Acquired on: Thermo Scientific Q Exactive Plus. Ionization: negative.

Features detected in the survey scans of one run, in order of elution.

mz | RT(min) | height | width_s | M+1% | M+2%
345.2106 | 12.62 | 4.6e5 | 3 | 19 | -
287.2230 | 12.62 | 3.3e5 | 3 | 12 | -
535.2004 | 12.62 | 3.1e5 | 3 | 33 | -
463.3068 | 12.62 | 1.7e5 | 4 | - | -
374.2448 | 12.62 | 1.3e5 | 3 | - | -
506.3481 | 12.62 | 1.3e5 | 3 | - | -
343.2127 | 12.62 | 1.1e5 | 3 | - | -
437.2414 | 12.62 | 9.0e4 | 3 | - | -
468.2371 | 12.62 | 8.3e4 | 3 | - | -
442.2895 | 12.62 | 8.0e4 | 7 | - | -
491.3379 | 12.63 | 1.7e5 | 4 | 33 | -
354.2474 | 12.63 | 1.2e5 | 2 | 32 | -
481.1080 | 12.64 | 6.9e5 | 3 | 16 | -
339.0875 | 12.64 | 1.7e5 | 3 | - | -
505.3178 | 12.64 | 8.7e4 | 7 | - | -
497.2947 | 12.66 | 9.2e5 | 4 | 29 | 3
425.1492 | 12.66 | 8.0e5 | 3 | 27 | -
464.1599 | 12.66 | 5.5e5 | 3 | 28 | -
470.1952 | 12.66 | 3.2e5 | 2 | 25 | -
361.1329 | 12.66 | 2.2e5 | 3 | - | -
442.1392 | 12.66 | 1.6e5 | 3 | - | -
448.1744 | 12.66 | 1.3e5 | 2 | - | -
379.1437 | 12.66 | 1.0e5 | 3 | - | -
617.2946 | 12.66 | 9.2e4 | 6 | - | -
195.1392 | 12.67 | 3.9e5 | 2 | - | -
424.2468 | 12.67 | 2.2e5 | 3 | 20 | -
307.1166 | 12.67 | 1.2e5 | 2 | - | -
445.2961 | 12.67 | 1.2e5 | 3 | - | -
475.1977 | 12.67 | 8.7e4 | 3 | - | -
493.1366 | 12.67 | 8.4e4 | 3 | - | -
504.0086 | 12.67 | 8.0e4 | 3 | - | -
481.2633 | 12.68 | 6.7e5 | 4 | 28 | -
537.3440 | 12.68 | 1.8e5 | 13 | - | -
487.3435 | 12.68 | 1.5e5 | 4 | - | -
522.3266 | 12.68 | 8.5e4 | 5 | - | -
425.1184 | 12.69 | 4.9e5 | 3 | - | -
349.1660 | 12.69 | 1.7e5 | 3 | - | -
464.1295 | 12.69 | 9.7e4 | 2 | - | -
643.4276 | 12.69 | 9.2e4 | 5 | 35 | -
571.1141 | 12.70 | 3.0e5 | 3 | 21 | -
648.2018 | 12.70 | 1.6e5 | 3 | 37 | 46
595.2567 | 12.70 | 1.4e5 | 3 | 32 | -
512.2996 | 12.70 | 1.2e5 | 3 | - | -
721.3654 | 12.70 | 1.1e5 | 2 | 38 | -
571.2893 | 12.70 | 9.9e4 | 4 | - | -
753.4291 | 12.71 | 1.2e5 | 4 | 36 | -
146.9387 | 12.72 | 6.4e5 | 40 | - | -
481.1081 | 12.72 | 4.2e5 | 3 | - | -
319.1917 | 12.72 | 3.0e5 | 4 | 19 | -
287.2231 | 12.72 | 2.3e5 | 3 | - | -
271.1918 | 12.72 | 2.1e5 | 3 | - | -
660.4176 | 12.72 | 1.3e5 | 4 | 29 | -
570.0971 | 12.72 | 1.3e5 | 5 | - | -
461.1016 | 12.72 | 1.1e5 | 3 | - | -
566.1246 | 12.72 | 1.0e5 | 3 | - | -
575.1089 | 12.72 | 1.0e5 | 3 | - | -
498.2137 | 12.73 | 6.4e5 | 3 | 28 | -
124.0016 | 12.73 | 6.2e5 | 6 | - | -
449.1739 | 12.73 | 4.8e5 | 3 | 29 | 30
534.3439 | 12.73 | 4.3e5 | 3 | 34 | -
345.2107 | 12.73 | 3.4e5 | 3 | - | -
84.9907 | 12.73 | 3.0e5 | 22 | - | -
511.0962 | 12.73 | 2.8e5 | 5 | - | -
191.0076 | 12.73 | 2.7e5 | 9 | - | -
476.1930 | 12.73 | 2.1e5 | 3 | 30 | -
84.0077 | 12.73 | 2.1e5 | 4 | - | -
485.1030 | 12.73 | 1.9e5 | 3 | - | -
283.1917 | 12.73 | 1.8e5 | 3 | - | -
787.4200 | 12.73 | 1.6e5 | 4 | 37 | -
129.9758 | 12.73 | 1.5e5 | 19 | - | -
550.1073 | 12.73 | 1.5e5 | 3 | - | -
384.2757 | 12.73 | 1.2e5 | 5 | 27 | -
365.1969 | 12.73 | 1.0e5 | 3 | - | -
785.1956 | 12.73 | 8.7e4 | 4 | - | -
427.3076 | 12.73 | 8.5e4 | 10 | - | -
398.2549 | 12.74 | 4.9e5 | 3 | - | -
363.2181 | 12.74 | 2.8e5 | 3 | - | -
168.9868 | 12.74 | 2.6e5 | 10 | - | -
381.2262 | 12.74 | 2.5e5 | 3 | 20 | -
376.2342 | 12.74 | 2.2e5 | 3 | - | -
480.2143 | 12.74 | 1.6e5 | 4 | 33 | -
420.2371 | 12.74 | 1.4e5 | 2 | - | -
497.1031 | 12.74 | 1.3e5 | 3 | - | -
495.2791 | 12.75 | 4.2e5 | 6 | 31 | -
481.3540 | 12.75 | 3.4e5 | 3 | 35 | -
499.3103 | 12.75 | 2.4e5 | 4 | 28 | -
1059.5804 | 12.75 | 1.2e5 | 3 | 48 | -
345.0322 | 12.75 | 1.2e5 | 2 | - | -
285.2074 | 12.75 | 1.1e5 | 5 | - | -
327.1815 | 12.75 | 9.7e4 | 3 | - | -
489.1308 | 12.76 | 6.7e5 | 2 | 18 | -
545.1208 | 12.76 | 5.2e5 | 3 | 18 | 9
528.1418 | 12.76 | 2.3e5 | 2 | - | -
224.0931 | 12.76 | 2.0e5 | 3 | - | -
506.1208 | 12.76 | 1.4e5 | 2 | - | -
465.2706 | 12.76 | 1.3e5 | 2 | - | -
562.3154 | 12.76 | 1.2e5 | 2 | 41 | -
535.2743 | 12.76 | 8.1e4 | 4 | - | -
331.1917 | 12.78 | 2.5e5 | 4 | 25 | -
433.2597 | 12.78 | 2.1e5 | 3 | 26 | -
360.2580 | 12.78 | 1.7e5 | 2 | - | -
527.3413 | 12.78 | 1.1e5 | 5 | 27 | -
481.3173 | 12.78 | 8.3e4 | 3 | - | -
435.3116 | 12.78 | 8.2e4 | 2 | - | -
829.2228 | 12.78 | 1.7e5 | 5 | 54 | -
393.2499 | 12.78 | 1.3e5 | 3 | - | -
449.3275 | 12.78 | 1.3e5 | 5 | 29 | -
447.3116 | 12.79 | 3.5e5 | 3 | 29 | -
763.1502 | 12.79 | 1.8e5 | 2 | 39 | -
635.1261 | 12.79 | 1.6e5 | 3 | - | -
445.2959 | 12.79 | 1.1e5 | 3 | 28 | -
314.2419 | 12.80 | 7.6e5 | 2 | - | -
407.3279 | 12.80 | 4.9e5 | 3 | 25 | -
215.1653 | 12.80 | 3.7e5 | 2 | 15 | -
341.1031 | 12.80 | 3.6e5 | 3 | 18 | -
417.2646 | 12.80 | 2.0e5 | 2 | 28 | -
455.3273 | 12.80 | 1.2e5 | 2 | - | -
406.2632 | 12.81 | 2.4e5 | 3 | 19 | -
541.2843 | 12.81 | 1.5e5 | 3 | 34 | -
283.1453 | 12.81 | 1.1e5 | 2 | - | -
467.3376 | 12.82 | 2.7e5 | 2 | 30 | -
155.8742 | 12.82 | 1.3e5 | 9 | - | -
431.3279 | 12.82 | 1.3e5 | 2 | 32 | -
617.2764 | 12.83 | 1.5e5 | 3 | 35 | -
634.1092 | 12.83 | 1.1e5 | 4 | - | -
573.1814 | 12.83 | 1.1e5 | 4 | 26 | -
608.1162 | 12.83 | 9.4e4 | 3 | - | -
528.1418 | 12.84 | 6.0e5 | 2 | 19 | -
506.1209 | 12.84 | 3.6e5 | 2 | - | -
537.3259 | 12.84 | 3.4e5 | 5 | 32 | -
540.3002 | 12.84 | 1.8e5 | 4 | 26 | -
266.1037 | 12.84 | 1.7e5 | 2 | - | -
540.2646 | 12.84 | 1.6e5 | 4 | 27 | -
389.2699 | 12.84 | 1.5e5 | 4 | 28 | -
525.3258 | 12.84 | 1.5e5 | 5 | 34 | -
557.1178 | 12.84 | 1.3e5 | 2 | - | -
525.1143 | 12.84 | 9.1e4 | 3 | - | -
435.2754 | 12.85 | 7.7e5 | 3 | 26 | -
639.4116 | 12.85 | 5.8e5 | 2 | 39 | 9
345.2107 | 12.85 | 5.3e5 | 3 | 21 | -
575.1088 | 12.85 | 1.8e5 | 4 | 22 | -
571.1138 | 12.86 | 5.0e5 | 5 | 19 | -
609.1332 | 12.86 | 2.6e5 | 6 | - | -
463.3068 | 12.86 | 2.0e5 | 2 | 27 | -
459.2029 | 12.86 | 1.8e5 | 3 | - | -
239.1656 | 12.86 | 1.6e5 | 2 | - | -
482.2525 | 12.86 | 1.6e5 | 4 | 26 | -
549.1160 | 12.86 | 1.5e5 | 2 | - | -
419.2806 | 12.86 | 9.6e4 | 3 | - | -
521.3126 | 12.86 | 8.2e4 | 3 | - | -
300.1244 | 12.87 | 1.4e5 | 2 | - | -
356.2632 | 12.87 | 1.0e5 | 3 | 34 | -
699.1390 | 12.87 | 8.2e4 | 2 | - | -
311.2231 | 12.88 | 7.5e5 | 9 | 19 | -
361.2387 | 12.88 | 3.8e5 | 3 | 24 | -
913.5337 | 12.88 | 2.5e5 | 3 | 47 | -
570.1333 | 12.88 | 2.0e5 | 3 | - | -
875.2550 | 12.88 | 1.6e5 | 3 | - | -
554.1463 | 12.88 | 1.5e5 | 3 | - | -
438.2628 | 12.90 | 3.4e5 | 4 | 25 | -
513.2895 | 12.90 | 2.1e5 | 5 | 26 | -
463.1118 | 12.90 | 1.8e5 | 4 | - | -
337.2388 | 12.90 | 1.1e5 | 3 | - | -
496.2742 | 12.91 | 7.0e5 | 4 | 29 | -
517.3155 | 12.91 | 2.4e5 | 3 | 30 | -
467.3378 | 12.91 | 2.3e5 | 3 | 31 | -
534.3439 | 12.91 | 1.9e5 | 3 | 31 | -
723.3811 | 12.91 | 1.5e5 | 3 | - | -
507.1015 | 12.91 | 1.4e5 | 5 | - | -
263.1655 | 12.91 | 9.6e4 | 3 | - | -
539.3400 | 12.92 | 1.9e5 | 10 | 30 | -
509.3479 | 12.92 | 1.4e5 | 6 | 30 | -
563.1197 | 12.93 | 4.8e5 | 2 | 33 | -
505.1144 | 12.93 | 3.2e5 | 2 | - | -
401.1819 | 12.93 | 1.4e5 | 2 | - | -
326.9035 | 12.93 | 1.3e5 | 21 | - | -
635.1260 | 12.94 | 3.2e5 | 5 | 23 | -
185.9497 | 12.94 | 2.2e5 | 35 | - | -
325.2022 | 12.94 | 1.8e5 | 2 | - | -
258.9161 | 12.94 | 1.7e5 | 35 | - | -
151.9966 | 12.94 | 1.0e5 | 20 | - | -
248.9608 | 12.94 | 9.2e4 | 20 | - | -
495.2966 | 12.94 | 8.8e4 | 3 | - | -
180.9736 | 12.94 | 8.1e4 | 21 | - | -
592.1540 | 12.95 | 6.5e5 | 3 | 24 | -
570.1333 | 12.95 | 4.1e5 | 3 | 19 | -
345.2107 | 12.95 | 3.2e5 | 4 | - | -
621.1302 | 12.95 | 1.0e5 | 3 | - | -
253.9373 | 12.95 | 9.5e4 | 21 | - | -
333.2073 | 12.96 | 5.5e5 | 3 | - | -
408.2581 | 12.96 | 1.8e5 | 2 | 32 | -
476.2783 | 12.96 | 1.1e5 | 3 | - | -
639.1208 | 12.97 | 1.5e5 | 4 | - | -
482.2526 | 12.97 | 1.2e5 | 5 | - | -
438.2622 | 12.99 | 4.6e5 | 5 | 29 | -
999.4773 | 12.99 | 3.9e5 | 2 | 49 | -
309.2073 | 12.99 | 3.1e5 | 5 | - | -
623.3794 | 12.99 | 2.3e5 | 2 | - | -
425.2911 | 12.99 | 2.2e5 | 17 | 35 | -
483.2726 | 12.99 | 1.3e5 | 6 | - | -
541.3758 | 12.99 | 1.3e5 | 11 | 44 | -
449.2676 | 12.99 | 1.1e5 | 20 | - | -
500.2774 | 12.99 | 1.1e5 | 5 | - | -
569.4053 | 12.99 | 8.2e4 | 10 | - | -
473.2903 | 12.99 | 8.2e4 | 5 | - | -
427.2621 | 13.00 | 7.1e5 | 4 | 40 | 39
523.3643 | 13.00 | 5.4e5 | 8 | 33 | -
285.2071 | 13.00 | 5.4e5 | 3 | - | -
87.2895 | 13.00 | 5.2e5 | 2 | - | -
521.3487 | 13.00 | 3.4e5 | 4 | 35 | -
477.3220 | 13.00 | 3.4e5 | 9 | 33 | -
513.2897 | 13.00 | 3.3e5 | 11 | - | -
673.1445 | 13.00 | 3.2e5 | 5 | 29 | -
578.2178 | 13.00 | 3.0e5 | 4 | 39 | -
883.5534 | 13.00 | 2.9e5 | 3 | 64 | 43
571.1139 | 13.00 | 2.9e5 | 5 | 30 | -
109.3239 | 13.00 | 2.8e5 | 3 | - | -
491.2102 | 13.00 | 2.8e5 | 2 | - | -
528.1420 | 13.00 | 2.8e5 | 3 | - | -
451.3066 | 13.00 | 2.7e5 | 4 | 22 | -
525.3808 | 13.00 | 2.5e5 | 6 | 41 | -
513.3440 | 13.00 | 2.3e5 | 4 | - | -
453.3226 | 13.00 | 1.8e5 | 7 | - | -
551.3955 | 13.00 | 1.7e5 | 5 | 31 | -
87.2880 | 13.00 | 1.7e5 | 2 | - | -
505.3539 | 13.00 | 1.6e5 | 7 | 32 | -
447.3119 | 13.00 | 1.6e5 | 4 | - | -
506.1203 | 13.00 | 1.4e5 | 3 | - | -
89.6205 | 13.00 | 1.4e5 | 2 | - | -
455.2106 | 13.00 | 1.4e5 | 3 | - | -
924.5609 | 13.00 | 1.3e5 | 3 | - | -
567.3902 | 13.00 | 1.3e5 | 5 | 28 | -
614.3719 | 13.00 | 1.3e5 | 5 | - | -
465.3219 | 13.00 | 1.3e5 | 4 | - | -
499.2365 | 13.00 | 1.3e5 | 2 | - | -
519.3330 | 13.00 | 1.3e5 | 54 | 52 | -
549.3796 | 13.00 | 1.2e5 | 5 | 46 | -
927.6549 | 13.00 | 1.2e5 | 3 | - | -
522.2891 | 13.00 | 1.1e5 | 3 | - | -
232.9317 | 13.00 | 1.0e5 | 4 | - | -
588.3570 | 13.00 | 1.0e5 | 5 | - | -
714.5064 | 13.00 | 1.0e5 | 5 | - | -
555.3351 | 13.00 | 1.0e5 | 5 | - | -
509.3122 | 13.00 | 9.5e4 | 5 | - | -
565.3749 | 13.00 | 9.4e4 | 5 | 49 | -
447.2752 | 13.00 | 9.3e4 | 11 | - | -
645.3254 | 13.00 | 9.2e4 | 7 | - | -
543.3898 | 13.00 | 8.6e4 | 4 | - | -
586.3418 | 13.00 | 8.0e4 | 4 | - | -
889.6385 | 13.01 | 7.3e5 | 3 | 56 | -
495.2790 | 13.01 | 5.4e5 | 4 | 20 | -
699.1376 | 13.01 | 3.5e5 | 4 | - | -
723.3809 | 13.01 | 2.8e5 | 5 | - | -
409.2960 | 13.01 | 2.4e5 | 4 | - | -
796.5571 | 13.01 | 1.7e5 | 17 | 33 | -
511.3074 | 13.01 | 1.3e5 | 5 | - | -
911.6215 | 13.01 | 1.3e5 | 3 | 73 | -
499.3638 | 13.01 | 1.2e5 | 4 | - | -
554.2795 | 13.01 | 1.1e5 | 3 | - | -
314.2420 | 13.01 | 1.0e5 | 4 | - | -
475.3066 | 13.01 | 1.0e5 | 12 | - | -
503.3372 | 13.01 | 8.6e4 | 13 | - | -
491.3382 | 13.01 | 8.4e4 | 6 | - | -
537.2159 | 13.02 | 6.3e5 | 5 | 28 | 27
656.1665 | 13.02 | 5.7e5 | 3 | 21 | -
520.3645 | 13.02 | 5.5e5 | 3 | - | -
471.3243 | 13.02 | 4.2e5 | 2 | - | -
634.1457 | 13.02 | 2.8e5 | 3 | 22 | -
609.1325 | 13.02 | 2.6e5 | 5 | 20 | -
84.0077 | 13.02 | 2.5e5 | 7 | - | -
498.2834 | 13.02 | 2.2e5 | 6 | - | -
97.4389 | 13.02 | 1.9e5 | 4 | - | -
405.2648 | 13.02 | 1.5e5 | 4 | - | -
718.4600 | 13.02 | 9.4e4 | 5 | - | -
449.2432 | 13.02 | 9.0e4 | 5 | - | -
873.5970 | 13.02 | 8.7e4 | 3 | - | -
701.4697 | 13.02 | 8.5e4 | 8 | - | -
243.1966 | 13.02 | 8.0e4 | 3 | - | -
146.9660 | 13.04 | 6.0e5 | 4 | - | -
527.3050 | 13.04 | 5.1e5 | 7 | 33 | -
469.1078 | 13.04 | 3.7e5 | 2 | - | -
527.2607 | 13.04 | 2.7e5 | 6 | 29 | -
703.1334 | 13.04 | 1.3e5 | 3 | - | -
605.2029 | 13.04 | 1.1e5 | 4 | - | -
565.2826 | 13.04 | 1.1e5 | 4 | - | -
575.1086 | 13.04 | 8.8e4 | 6 | - | -
415.2703 | 13.05 | 1.0e5 | 8 | - | -
551.1275 | 13.05 | 8.0e4 | 5 | - | -
455.2418 | 13.06 | 3.7e5 | 7 | 19 | -
101.9809 | 13.06 | 3.6e5 | 4 | - | -
737.1579 | 13.06 | 2.1e5 | 3 | - | -
293.2125 | 13.06 | 1.8e5 | 5 | 29 | -
763.1732 | 13.06 | 1.6e5 | 4 | - | -
190.9285 | 13.08 | 8.5e5 | 44 | - | -
146.9386 | 13.08 | 4.6e5 | 39 | - | -
577.2815 | 13.08 | 1.3e5 | 4 | - | -
310.2106 | 13.08 | 1.2e5 | 5 | - | -
102.9487 | 13.08 | 1.0e5 | 31 | - | -
431.3163 | 13.08 | 9.5e4 | 8 | - | -
409.3437 | 13.08 | 7.5e5 | 3 | 24 | -
592.1539 | 13.08 | 4.4e5 | 3 | 25 | -
570.1337 | 13.08 | 1.9e5 | 4 | 27 | -
400.2705 | 13.08 | 1.6e5 | 4 | - | -
383.2419 | 13.08 | 1.4e5 | 5 | - | -
229.1446 | 13.08 | 1.4e5 | 2 | - | -
467.3374 | 13.08 | 1.2e5 | 4 | - | -
603.3409 | 13.08 | 1.1e5 | 3 | - | -
632.3186 | 13.08 | 1.0e5 | 3 | - | -
505.3180 | 13.08 | 9.9e4 | 6 | 30 | -
459.3111 | 13.08 | 8.1e4 | 3 | - | -
474.2861 | 13.10 | 8.2e5 | 3 | 33 | -
681.1675 | 13.10 | 5.5e5 | 3 | 26 | -
925.6407 | 13.10 | 4.7e5 | 3 | 64 | 27
313.0787 | 13.10 | 4.5e5 | 3 | - | -
720.1791 | 13.10 | 2.7e5 | 3 | 23 | -
595.3854 | 13.10 | 2.5e5 | 4 | 45 | -
452.2652 | 13.10 | 2.4e5 | 3 | - | -
496.2668 | 13.10 | 1.9e5 | 3 | - | -
698.1570 | 13.10 | 1.6e5 | 4 | - | -
515.3052 | 13.10 | 1.5e5 | 4 | 29 | -
933.2423 | 13.10 | 1.4e5 | 3 | - | -
241.1811 | 13.10 | 8.5e4 | 3 | - | -
479.2117 | 13.10 | 8.4e4 | 6 | - | -
538.3098 | 13.11 | 4.9e5 | 6 | 20 | -
620.3256 | 13.11 | 3.4e5 | 6 | 39 | 9
1071.6485 | 13.11 | 1.8e5 | 5 | 60 | 34
519.1304 | 13.11 | 1.5e5 | 2 | - | -
527.3407 | 13.11 | 1.4e5 | 4 | 34 | -
787.4198 | 13.11 | 1.2e5 | 5 | - | -
187.8610 | 13.11 | 1.2e5 | 6 | - | -
525.2447 | 13.11 | 9.6e4 | 3 | - | -
1093.6306 | 13.11 | 8.6e4 | 4 | 77 | -
827.1865 | 13.11 | 8.4e4 | 4 | - | -
189.8581 | 13.11 | 8.3e4 | 5 | - | -
635.2365 | 13.11 | 8.0e4 | 6 | 39 | -
309.2073 | 13.13 | 6.2e5 | 6 | - | -
572.1308 | 13.13 | 5.9e5 | 2 | 21 | -
550.1102 | 13.13 | 4.3e5 | 2 | - | -
642.3078 | 13.13 | 3.9e5 | 6 | 36 | -
620.2879 | 13.13 | 1.9e5 | 6 | 32 | -
681.2399 | 13.13 | 1.7e5 | 6 | 56 | 33
444.3327 | 13.13 | 1.6e5 | 3 | - | -
671.2849 | 13.13 | 1.2e5 | 6 | 43 | -
479.3376 | 13.14 | 8.6e5 | 4 | - | -
631.3848 | 13.14 | 2.0e5 | 4 | 35 | -
577.1351 | 13.14 | 1.8e5 | 3 | - | -
699.1368 | 13.14 | 1.3e5 | 5 | 32 | -
443.3487 | 13.15 | 1.3e5 | 3 | 24 | -
699.3801 | 13.15 | 1.1e5 | 5 | 54 | -
317.2122 | 13.16 | 6.4e5 | 3 | 20 | -
656.1661 | 13.16 | 5.5e5 | 3 | 23 | -
415.2814 | 13.16 | 4.3e5 | 3 | 26 | -
575.1192 | 13.16 | 3.5e5 | 3 | 33 | -
634.1456 | 13.16 | 3.1e5 | 3 | 17 | -
385.1997 | 13.16 | 2.4e5 | 3 | - | -
392.2628 | 13.16 | 2.0e5 | 3 | 26 | -
433.3321 | 13.16 | 1.6e5 | 3 | - | -
363.2177 | 13.16 | 1.4e5 | 3 | - | -
467.3004 | 13.16 | 1.2e5 | 3 | - | -
784.2138 | 13.16 | 1.2e5 | 3 | - | -
577.3740 | 13.16 | 9.7e4 | 6 | - | -
452.2781 | 13.18 | 4.7e5 | 3 | - | -
509.2968 | 13.18 | 1.3e5 | 4 | 33 | -
531.1298 | 13.18 | 8.5e4 | 3 | - | -
323.2228 | 13.18 | 1.5e5 | 3 | - | -
636.1432 | 13.20 | 9.0e5 | 3 | 24 | -
101.9808 | 13.20 | 4.9e5 | 85 | - | -
614.1227 | 13.20 | 4.0e5 | 3 | - | -
333.1354 | 13.20 | 1.8e5 | 5 | 13 | -
277.1444 | 13.20 | 1.6e5 | 3 | - | -
763.1717 | 13.20 | 1.3e5 | 4 | 26 | -
665.1196 | 13.20 | 1.2e5 | 2 | - | -
971.7033 | 13.20 | 1.1e5 | 3 | 80 | 28
372.1464 | 13.20 | 1.1e5 | 4 | - | -
595.2893 | 13.20 | 1.0e5 | 5 | 22 | -
499.3099 | 13.21 | 8.7e5 | 4 | 31 | -
447.3115 | 13.21 | 7.7e5 | 3 | 30 | -
540.3306 | 13.21 | 6.4e5 | 3 | - | -
520.3644 | 13.21 | 5.0e5 | 3 | 31 | -
241.1810 | 13.21 | 2.1e5 | 3 | - | -
498.3429 | 13.21 | 1.4e5 | 3 | - | -
471.3240 | 13.21 | 1.2e5 | 3 | - | -
411.1846 | 13.21 | 1.0e5 | 4 | - | -
441.2973 | 13.21 | 1.0e5 | 3 | - | -
523.2740 | 13.21 | 9.9e4 | 5 | 28 | -
402.2860 | 13.21 | 9.7e4 | 3 | - | -
515.2995 | 13.21 | 9.0e4 | 4 | - | -
146.9235 | 13.21 | 8.6e4 | 38 | - | -
681.1676 | 13.22 | 8.0e5 | 5 | 24 | -
464.1598 | 13.22 | 3.9e5 | 3 | 31 | -
425.1490 | 13.22 | 2.3e5 | 3 | 23 | -
361.1329 | 13.22 | 1.5e5 | 3 | - | -
347.2227 | 13.22 | 1.4e5 | 3 | - | -
407.1384 | 13.22 | 1.0e5 | 3 | - | -
379.1436 | 13.22 | 9.3e4 | 3 | - | -
449.3273 | 13.23 | 9.4e5 | 3 | 29 | -
311.2229 | 13.23 | 7.1e5 | 4 | 17 | -
495.3328 | 13.23 | 7.0e5 | 4 | 30 | -
720.1786 | 13.23 | 3.3e5 | 5 | 30 | -
698.1577 | 13.23 | 1.8e5 | 5 | 24 | -
